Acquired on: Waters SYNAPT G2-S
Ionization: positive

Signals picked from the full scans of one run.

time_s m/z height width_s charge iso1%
180 130.050 4.8e3 5 - -
180 151.076 2.3e3 5 - -
180 241.143 2.1e3 4 - -
180 149.097 1.9e3 6 - -
180 140.107 1.8e3 8 - -
180 248.130 1.1e3 5 - -
180 161.099 1.1e3 9 - -
180 111.080 9.1e2 5 - -
180 109.065 8.9e2 5 - -
180 232.098 6.9e2 5 - -
180 221.118 6.1e2 8 - -
180 374.253 5.5e2 7 - -
180 225.109 4.4e2 8 - -
180 195.138 4.2e2 9 - -
180 263.126 3.9e2 11 - -
180 232.137 3.9e2 5 - -
181 200.128 7.4e3 3 1 11
181 240.121 5.5e3 5 - -
181 125.097 2.0e3 5 - -
181 264.121 2.0e3 6 - -
181 191.143 1.7e3 5 - -
181 139.112 1.2e3 8 - -
181 407.166 1.0e3 3 - -
181 191.106 8.8e2 5 - -
181 181.123 6.5e2 5 - -
181 297.076 5.5e2 8 - -
181 194.082 5.4e2 9 - -
181 238.107 5.2e2 3 - -
181 265.107 5.1e2 7 - -
181 330.228 4.8e2 13 - -
181 297.184 4.7e2 9 - -
181 269.173 4.4e2 15 - -
181 205.085 3.9e2 25 - -
181 393.188 3.6e2 7 - -
182 447.092 2.6e3 5 - -
182 209.154 1.2e3 5 - -
182 369.152 9.3e2 6 - -
182 385.184 3.7e2 11 - -
183 644.183 6.1e2 9 - -
183 266.175 5.6e2 5 - -
183 229.086 5.1e2 4 - -
184 419.134 8.9e3 4 1 20
184 457.088 8.0e3 4 1 20
184 308.104 6.9e3 4 - -
184 107.049 4.6e3 4 - -
184 309.111 4.1e3 4 - -
184 133.065 3.6e3 4 - -
184 662.154 2.8e3 3 1 39
184 867.228 2.6e3 4 - -
184 285.112 2.5e3 4 - -
184 147.044 1.9e3 4 - -
184 339.122 1.7e3 4 - -
184 480.169 1.1e3 4 - -
184 245.154 5.8e2 6 - -
184 760.123 4.5e2 6 - -
185 411.155 4.2e3 6 - -
185 435.113 3.1e3 4 - -
185 246.045 1.2e3 4 - -
185 102.047 8.3e2 4 - -
185 144.081 5.0e2 7 - -
185 193.159 4.7e2 7 - -
186 547.069 5.4e3 4 1 21
186 465.073 3.2e3 4 - -
186 464.067 2.4e3 4 - -
186 244.029 1.9e3 5 - -
186 413.214 7.0e2 5 - -
187 273.076 5.6e3 4 - -
187 181.086 3.3e3 5 - -
187 379.099 2.6e3 4 - -
187 313.162 2.3e3 4 - -
187 368.217 1.2e3 3 - -
187 121.065 1.0e3 10 - -
187 471.090 1.0e3 4 - -
187 304.060 1.0e3 4 - -
187 299.055 6.8e2 5 - -
187 302.196 5.6e2 5 - -
187 233.082 4.6e2 11 - -
188 237.124 7.9e3 4 - -
188 279.134 4.8e3 4 1 19
188 150.092 1.7e3 3 - -
188 335.100 1.2e3 3 - -
188 195.113 1.1e3 3 - -
188 225.124 9.0e2 4 - -
188 213.125 8.5e2 8 - -
189 204.102 1.7e3 4 - -
189 311.144 1.1e3 6 - -
190 226.144 6.8e3 4 1 11
190 859.241 5.2e3 6 1 48
190 401.123 3.9e3 7 1 24
190 875.206 1.9e3 4 - -
190 438.106 1.9e3 3 - -
190 555.047 1.4e3 12 - -
190 151.112 1.4e3 5 - -
190 321.112 1.3e3 3 - -
190 105.070 1.2e3 6 - -
190 517.112 9.6e2 5 1 22
190 473.052 7.9e2 5 - -
190 227.034 6.4e2 3 - -
190 319.097 5.5e2 4 - -
190 346.170 5.4e2 8 - -
